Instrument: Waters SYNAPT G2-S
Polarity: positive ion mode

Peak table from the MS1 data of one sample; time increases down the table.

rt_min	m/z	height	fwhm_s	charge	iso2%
12.83	953.730	1.6e3	17	-	-
12.83	926.712	1.1e3	16	-	-
12.83	601.431	7.6e2	5	-	-
12.83	504.439	6.7e2	4	-	-
12.83	830.677	6.3e2	26	-	-
12.83	677.475	6.3e2	26	1	-
12.83	665.388	4.9e2	60	-	-
12.83	283.265	4.5e2	8	-	-
12.83	368.425	3.7e2	28	-	-
12.83	363.310	3.5e2	43	-	-
12.83	535.471	3.3e2	16	-	-
12.83	231.250	2.9e2	7	-	-
12.83	230.140	2.4e2	21	-	-
12.85	787.571	5.7e2	11	-	-
12.85	662.499	4.3e2	13	-	-
12.85	598.628	3.9e2	77	-	-
12.85	846.697	3.8e2	33	-	-
12.85	863.790	2.9e2	33	-	-
12.85	799.621	2.8e2	12	-	-
12.85	640.589	2.8e2	23	-	-
12.85	469.332	2.2e2	11	-	-
12.87	682.509	7.3e2	31	-	-
12.87	853.724	5.1e2	11	-	-
12.87	919.695	4.8e2	15	-	-
12.87	788.581	4.6e2	15	-	-
12.87	896.764	4.3e2	27	-	-
12.87	187.126	3.6e2	23	-	-
12.87	906.689	3.4e2	11	-	-
12.87	621.452	3.3e2	15	-	-
12.87	839.713	2.6e2	16	-	-
12.87	649.477	2.4e2	11	-	-
12.87	672.524	2.1e2	19	-	-
12.89	927.716	5.9e2	18	-	-
12.89	215.126	4.5e2	19	-	-
12.89	577.447	4.3e2	21	-	-
12.89	870.715	4.3e2	12	-	-
12.89	702.532	3.6e2	15	-	-
12.89	802.640	3.3e2	17	-	-
12.89	820.563	3.1e2	18	-	-
12.89	759.556	3.1e2	16	-	-
